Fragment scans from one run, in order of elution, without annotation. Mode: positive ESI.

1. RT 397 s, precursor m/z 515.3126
strong (>30%): 104.1075 459.2445
medium (5-30%): 146.9817 313.2717 460.2492

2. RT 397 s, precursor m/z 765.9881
strong (>30%): 104.1073 518.3204
medium (5-30%): 459.2450 519.3250
weak (<5%): 184.0721 496.3395 520.3315

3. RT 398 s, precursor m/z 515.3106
strong (>30%): 104.1077 459.2461
medium (5-30%): 146.9815 313.2740 460.2508
weak (<5%): 86.0973

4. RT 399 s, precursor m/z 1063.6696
strong (>30%): 518.3207 568.3428
medium (5-30%): 104.1075 105.1124 185.0743 459.2520 461.2374 496.3376 497.3481 509.2639 519.3240 522.3682 523.3619 544.3350 569.3447 576.2689 1063.6765
weak (<5%): 344.1543 434.2084 545.3425 593.3047 997.3908

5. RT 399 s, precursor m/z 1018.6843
strong (>30%): 104.1081 184.0737 496.3396 497.3360 518.3229 519.3202 522.3553
medium (5-30%): 105.1106 459.2544 460.1367 460.2487 496.2855 510.3575 520.3279 521.3342 523.3557 524.3583 1014.6542 1015.6798 1016.6779 1018.6973
weak (<5%): 800.2762

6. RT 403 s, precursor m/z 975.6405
strong (>30%): 496.3361 497.3398
medium (5-30%): 104.1038 184.0708 235.1034 478.3364 479.3221 481.3001 498.3427 502.2903 518.3077 524.2741 531.1427 544.3275 545.3475
weak (<5%): 219.1736 288.1086 562.2290

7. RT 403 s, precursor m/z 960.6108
strong (>30%): 339.2889 480.3051
medium (5-30%): 184.0699 340.2895 419.2498 462.2943 463.2958 481.3054 518.3205 522.3517 544.3314
weak (<5%): 104.1070 142.0220 216.0717 341.2951 446.1797 483.3372 496.3279 523.3572 524.2910 546.3495 833.5855

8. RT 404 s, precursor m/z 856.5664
strong (>30%): 104.1076 544.3329 545.3408
medium (5-30%): 485.2596 486.2702 546.3468
weak (<5%): 105.1096 146.9860 487.2786 524.2722

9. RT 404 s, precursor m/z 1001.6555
strong (>30%): 522.3534 523.3564
medium (5-30%): 104.1080 184.0706 524.2612 524.3582 544.3252
weak (<5%): 518.3250 544.3705 545.3453

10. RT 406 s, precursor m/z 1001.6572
strong (>30%): 522.3518
medium (5-30%): 104.1073 184.0689 523.3582 524.3624 544.3322 545.3347
weak (<5%): 86.1001 204.0917 485.2595 546.3273

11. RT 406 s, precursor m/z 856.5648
strong (>30%): 544.3314 545.3339
medium (5-30%): 104.1080 485.2542 486.2658 546.3317
weak (<5%): 104.0738 485.2027 487.2760 509.2202 522.3596 544.2037 776.4386 797.2557

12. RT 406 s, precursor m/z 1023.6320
strong (>30%): 104.1081 544.3385 545.3438
medium (5-30%): 120.0801 310.9938 485.2619 518.3075 522.3604 523.3580 546.3364 602.2945 922.5218
weak (<5%): 303.1000

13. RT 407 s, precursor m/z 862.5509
strong (>30%): 104.1085 544.3361 545.3368
medium (5-30%): 105.1122 262.0786 436.2389 463.2211 485.2565 486.2605 546.3465
weak (<5%): 110.0718 184.0413 402.0204 464.2444 661.4531 682.2115 713.2040

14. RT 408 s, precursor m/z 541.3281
strong (>30%): 104.1077 485.2621
medium (5-30%): 146.9810 486.2609
weak (<5%): 339.2909

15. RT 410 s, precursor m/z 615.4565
strong (>30%): 319.2225
medium (5-30%): 301.2113 320.2267
weak (<5%): 51.9976 262.9925 302.2178 319.1734 339.2873 462.2699 556.1771

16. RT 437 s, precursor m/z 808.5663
strong (>30%): 184.0719
medium (5-30%): 104.1083 146.9810 487.2773 546.3538 547.3408 627.5316 749.5085
weak (<5%): 133.0895 185.0732 247.0223 414.9578 421.2567 611.1818 628.1926 643.9935 666.4882

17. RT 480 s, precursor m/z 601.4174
strong (>30%): 323.1938 341.3077
medium (5-30%): 95.0871 113.0563 115.0791 121.0569 184.8965 193.2057 196.0999 201.1690 207.9923 267.2542 271.1113 301.1764 324.1984 342.3057 354.1544

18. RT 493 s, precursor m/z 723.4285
strong (>30%): 373.2091
medium (5-30%): 146.9837 184.0728 374.2117 542.4904 666.4696
weak (<5%): 86.0988 140.0643 148.9993 225.1121 239.1199 251.1243 269.1540 283.1151 321.2010 375.2110 413.2572 508.3264 540.4784 667.4841 723.4359

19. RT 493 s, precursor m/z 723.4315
strong (>30%): 373.2090
medium (5-30%): 184.0748 374.2164 542.4905 543.4982 666.4861
weak (<5%): 130.0934 137.0610 141.0891 146.9781 183.0268 191.0483 197.0744 197.1120 265.1393 279.1926 349.1007 375.2092 666.3978 667.4776

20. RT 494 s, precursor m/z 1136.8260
strong (>30%): 808.5818 809.5830 810.5940 811.6082
medium (5-30%): 749.5032 751.5267 784.6073 806.5804 807.6317
weak (<5%): 725.5617

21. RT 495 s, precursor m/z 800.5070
strong (>30%): 184.0748 502.2587
medium (5-30%): 89.0587 135.0803 146.9785 148.0037 185.0767 343.1622 343.2169 447.2414 454.1928 463.2732 469.2267 482.2407 482.2802 484.2054 503.2610 504.2285 520.2601 521.2759 539.2737 603.5179

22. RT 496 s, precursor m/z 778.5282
strong (>30%): 126.0255 184.0722 462.2641 480.2761 481.2731
medium (5-30%): 79.0580 89.0609 93.0699 133.0844 146.9829 175.1415 177.1259 185.0766 193.0890 208.0581 337.2507 338.2606 354.1661 355.2555 373.2058 463.2654 498.2829

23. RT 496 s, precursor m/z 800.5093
strong (>30%): 184.0723
medium (5-30%): 86.0965 107.0522 135.0023 148.0056 217.1779 322.1932 326.1278 338.2555 374.2245 469.9930 484.2473 502.2477 503.2731 520.2551 521.2670 522.2708 538.2830 540.2986 658.4958 673.4576 675.5120

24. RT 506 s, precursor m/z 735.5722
strong (>30%): 184.0716 379.2795 380.2813
medium (5-30%): 375.2237 381.2878
weak (<5%): 185.0741 289.1346 325.1969 376.2242 733.4000

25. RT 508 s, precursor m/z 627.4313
strong (>30%): 325.2083 349.2056
medium (5-30%): 123.0423 177.1030 193.1314 209.0754 215.1340 221.1142 282.1119 322.2424 323.1399 326.2093 326.2441 327.2181 457.2433 569.4294 624.0321
weak (<5%): 265.1407 571.3655

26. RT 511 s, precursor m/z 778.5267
strong (>30%): 184.0721
medium (5-30%): 89.0579 126.0218 146.9818 185.0726 208.0623 319.2319 337.2515 338.2666 355.2619 356.2741 462.2639 464.2674 481.2683 577.5074 597.4664 723.4819
weak (<5%): 179.0703 225.1629 288.1264 341.2951 461.1811

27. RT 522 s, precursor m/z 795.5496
strong (>30%): 184.0724
medium (5-30%): 126.0239 135.0126 137.0515 147.1017 159.1367 186.0578 186.1250 191.1219 309.1857 314.8839 335.2222 338.2511 368.1601 454.8776 462.2646
weak (<5%): 321.1686 337.1588 421.1759 600.6521 605.5588

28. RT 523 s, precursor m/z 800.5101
strong (>30%): 184.0720
medium (5-30%): 146.9786 148.0046 218.1542 315.0056 321.2452 355.1567 463.2740 502.2607 520.2751 798.4854 800.5024
weak (<5%): 147.1173 217.1519 227.1758 270.9838 341.1680 382.2289 495.2399 522.2849 627.3481 743.4545

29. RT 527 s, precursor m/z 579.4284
strong (>30%): 301.2087
medium (5-30%): 95.0844 109.1002 184.0727 279.1200 302.2132 321.9238 377.2402
weak (<5%): 124.0367 161.0213 179.0709 207.1624 266.1222 281.2943

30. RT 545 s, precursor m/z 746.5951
strong (>30%): 184.0738
medium (5-30%): 89.0607 177.1091 185.0735 203.1664 270.9777 403.2791 605.5609 606.5483 607.5774
weak (<5%): 117.0802 148.1055 191.1319 219.1589 222.1506 235.0951 241.0916 271.1482 283.1600 393.1740 445.2979 545.0261

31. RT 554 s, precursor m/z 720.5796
strong (>30%): 184.0739
medium (5-30%): 97.0711 101.0563 133.0993 135.0049 161.0976 191.1304 199.0865 200.9556 244.9831 266.2949 271.9908 308.3052 311.1488 315.0069 334.2909 358.8687 490.3644 497.2544 529.4506 553.3265

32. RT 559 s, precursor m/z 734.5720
strong (>30%): 184.0711
medium (5-30%): 101.0578 147.1035 165.0992 185.0804 191.1265 203.0272 239.1320 251.1268 266.1729 481.1315 482.2599
weak (<5%): 177.1129 386.2699

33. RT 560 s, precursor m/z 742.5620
strong (>30%): 184.0713
medium (5-30%): 86.0988 89.0614 129.0923 133.0849 135.0006 147.1053 151.1513 159.1368 181.0843 197.0775 211.0921 221.1218 288.9940 370.0589 417.2352 460.2438 537.5190 599.4991 601.5067 605.5369 683.5140

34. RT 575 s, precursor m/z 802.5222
strong (>30%): 184.0735
medium (5-30%): 103.0747 129.0893 133.0880 146.9827 148.0056 149.1318 177.1154 191.1246 205.1485 253.1707 258.9319 282.2849 308.6652 315.0066 369.1479 413.2725 414.2661 520.2779 536.2719 538.2796 802.5250

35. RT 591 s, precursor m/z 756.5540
strong (>30%): 184.0714 756.5605
medium (5-30%): 117.0945 132.9942 135.0028 185.0745 186.0804 191.1282 226.9459 247.1769 270.9844 281.1259 315.0015 359.0192 393.3344 453.1927 551.8468
weak (<5%): 87.0615 125.9933 137.0532 193.0829 209.0821

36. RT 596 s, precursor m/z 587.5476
strong (>30%): 587.5438
medium (5-30%): 135.0011 244.9712 277.1813 315.0056
weak (<5%): 131.0068 149.0583 163.0358 175.0413 203.1482 205.0513 209.0864 211.0721 237.1549 242.9260 247.0192 316.1891 326.8889 380.2826 389.2107 427.2123 585.4922

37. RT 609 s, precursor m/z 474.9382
strong (>30%): 135.0033 347.1771
medium (5-30%): 111.0496 111.0792 126.0669 169.1260 177.0858 182.0618 184.0981 200.9487 209.0201 270.9740 271.9886 285.1130 291.1295 330.0969 348.1761 403.2186 403.2422 404.2381 459.2985 473.3964

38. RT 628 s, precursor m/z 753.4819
strong (>30%): 617.5107 618.5157
medium (5-30%): 90.9771 133.0880 135.0023 158.9631 184.0760 216.9225 226.9508 270.9751 619.5168 751.5079
weak (<5%): 123.0444 147.0975 177.0904 205.1411 237.1069 244.9798 251.1249 315.0041 420.8826 620.5267

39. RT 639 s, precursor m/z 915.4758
strong (>30%): 226.9507
medium (5-30%): 158.9630 294.9376 644.5394
weak (<5%): 169.9919 227.9580 231.0607 232.9875 339.1556 340.1709 345.1500 385.1748 395.2312 442.0793 559.5194 579.3720 666.8297 739.6517

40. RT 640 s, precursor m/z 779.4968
strong (>30%): 643.5276 644.5331
medium (5-30%): 124.9945 143.1045 158.9624 164.9256 181.0841 193.1983 197.0831 199.1637 209.1145 226.9539 237.1048 270.9705 299.0598 403.1714 414.2582 553.2471 577.5004 645.5375

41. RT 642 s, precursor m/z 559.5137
strong (>30%): 559.5120
medium (5-30%): 90.9782 123.0397 135.0047 238.1152 557.4495
weak (<5%): 115.0795 149.0195 157.0915 165.0863 173.0221 217.1203 221.1151 257.0914 279.1175 279.1535 297.1556 347.1747 421.2510 557.5089

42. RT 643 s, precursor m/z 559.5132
strong (>30%): 559.5150
medium (5-30%): 97.0633 134.9956 136.0850 158.9690 176.0672 195.0901 221.0967 238.1092 253.1017 254.1457 270.9827 295.1307 369.1763 485.2622 505.4113 557.4990

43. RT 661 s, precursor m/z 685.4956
strong (>30%): 617.5094 618.5128
medium (5-30%): 158.9697 181.0863 191.0275 195.0997 230.9830 279.1350 295.1458 301.1773 304.2167 313.0987 313.1505 316.1870 325.1570 369.1806 425.1782 617.4313 619.5228
weak (<5%): 167.0275 167.0716 620.4183

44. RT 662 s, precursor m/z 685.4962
strong (>30%): 617.5090 618.5175
medium (5-30%): 90.9795 191.0983 221.0754 237.1143 251.1247 295.1482 307.1565 313.2720 325.1618 327.1813 361.2686 419.2517 619.5243
weak (<5%): 111.1167 121.0516 122.0644 146.1141 149.1304 235.1319 267.1518

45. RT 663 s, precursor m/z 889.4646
strong (>30%): 226.9501
medium (5-30%): 135.0042 158.9623 191.0715 227.9524 267.1178 270.9768
weak (<5%): 123.0419 134.0888 156.9873 176.0306 211.1413 228.9550 240.1291 379.1731 387.2034 427.2266 434.3525 505.2333 523.2910 569.3057 588.3917

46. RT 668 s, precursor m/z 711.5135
strong (>30%): 643.5274 644.5284
medium (5-30%): 90.9781 339.2863 645.5330
weak (<5%): 107.0828 137.0569 165.1620 181.0791 193.1119 219.0955 224.1036 293.1262 361.2666 362.2550 369.1751 392.2069 425.2502 495.2571 535.4152 551.3397 647.4268

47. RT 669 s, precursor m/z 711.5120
strong (>30%): 643.5250 644.5279
medium (5-30%): 90.9761 339.2863 645.5392
weak (<5%): 92.9822 123.0406 177.1045 189.0510 191.1738 197.0649 314.1277 319.1516 323.1371 325.1558 340.2787 361.2702 364.2152 395.2361 551.3069 608.3979 664.4453

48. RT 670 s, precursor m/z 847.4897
strong (>30%): 158.9634 226.9510
medium (5-30%): 90.9770 120.9821 147.1067 160.0372 161.0229 162.0518 181.0424 184.9812 231.0823 253.1022 373.1587 437.2264 559.4667 643.2625 648.6165

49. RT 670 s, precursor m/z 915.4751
strong (>30%): 226.9503
medium (5-30%): 97.0317 158.9645 227.9599 294.9329
weak (<5%): 197.0884 228.9670 293.1634 295.1210 297.0219 309.2477 429.2185 435.2182 447.1541 468.1815 513.3020 525.6038 581.2142 790.5385

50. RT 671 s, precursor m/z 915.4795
strong (>30%): 226.9500
medium (5-30%): 158.9671 228.9498 293.1390 294.9364
weak (<5%): 101.0609 147.1014 183.0715 193.0873 209.1083 256.1283 261.0326 321.2036 440.2335 473.3760 559.3872 643.5234

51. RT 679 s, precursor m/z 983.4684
strong (>30%): 226.9511
medium (5-30%): 158.9634 227.9554 359.1439 362.9196
weak (<5%): 175.1427 177.0549 226.9178 291.0079 294.9370 298.9767 304.9164 365.2096 383.1442 434.9352 468.2877 649.3819

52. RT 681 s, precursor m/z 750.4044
strong (>30%): 709.3819 710.3759 711.3775
medium (5-30%): 135.0070 617.5053 712.3784
weak (<5%): 101.0618 115.1142 123.0430 172.9765 177.0872 191.0290 235.1549 237.0982 295.1513 319.1626 323.1533 427.2617 465.2615 517.3375 618.5095 709.2842

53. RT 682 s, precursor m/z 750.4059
strong (>30%): 709.3787 710.3823 711.3782
medium (5-30%): 617.5126 709.2833 712.3804
weak (<5%): 123.1167 134.9990 175.0095 193.1102 197.0768 226.9465 235.1940 270.9745 273.0307 361.1096 401.7506 444.2231 523.0123 710.4865 713.4055 747.5453

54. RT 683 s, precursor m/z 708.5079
strong (>30%): 643.5234 644.5260
medium (5-30%): 139.1104 158.9669 175.0308 209.0712 226.9457 235.1780 339.2831 365.1559 383.0259 457.2687 495.2575 551.3289 607.3793 607.4381 663.4352
weak (<5%): 161.0849 168.0054 381.1918 640.3541 664.4509

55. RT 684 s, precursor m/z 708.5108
strong (>30%): 643.5292
medium (5-30%): 155.0699 163.0090 205.2056 255.1204 279.1061 313.1544 359.2511 455.2181 495.2755 496.2490 551.3216 551.3486 644.5341
weak (<5%): 223.0970 249.1119 469.2528 607.3868

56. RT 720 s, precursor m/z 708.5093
strong (>30%): 495.2644 551.3270 607.3914 608.3951 663.4500
medium (5-30%): 135.0018 176.0679 181.0834 270.9753 439.1987 496.2740 552.2798 552.3490 553.3274 609.3883 663.3690 664.4630 665.4527
weak (<5%): 181.0517 339.1420 662.4393 708.5092

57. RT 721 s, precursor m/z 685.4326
strong (>30%): 685.4357

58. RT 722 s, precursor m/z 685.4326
strong (>30%): 685.4368
weak (<5%): 552.3281

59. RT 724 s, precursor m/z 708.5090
strong (>30%): 495.2650 551.3284 552.3326 607.3906 608.3931 663.4528
medium (5-30%): 439.2026 496.2682 497.2787 553.3369 609.4056 664.4576 665.4654
weak (<5%): 226.9554 440.1977 666.4555

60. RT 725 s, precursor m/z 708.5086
strong (>30%): 495.2650 551.3277 552.3315 607.3906 608.3967 663.4531 664.4584
medium (5-30%): 439.2025 496.2749 497.2745 553.3318 609.3962 665.4531
weak (<5%): 440.1994 607.2678 643.5399

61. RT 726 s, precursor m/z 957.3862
strong (>30%): 226.9494 293.1371 295.1505
medium (5-30%): 158.9653 181.0898 195.0989 216.9255 228.9619 237.1106 291.0771 291.1876 292.1854 293.1747 294.1412 294.9359 295.1165 296.1582 297.1334 299.0838 685.3823 685.4425 686.4181

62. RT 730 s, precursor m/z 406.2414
strong (>30%): 135.0034
medium (5-30%): 134.0180 193.0844 223.0962 237.1072
weak (<5%): 92.0515 121.0642 123.0432 123.0812 132.9864 136.0071 153.0898 179.0683 179.1006 191.0670 205.0777 209.0714 223.1323 291.1196 295.1431 339.1435 347.2610

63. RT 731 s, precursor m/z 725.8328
strong (>30%): 685.4368 686.4391
medium (5-30%): 687.4376
weak (<5%): 703.4419 723.4881

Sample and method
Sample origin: Mus musculus
Instrument: maXis 4G
Material: ileum
Extract: methanol-water (7:3)
Treatment: glycocholic acid gavage
Dataset: Bile acids gavage experiment
Accession: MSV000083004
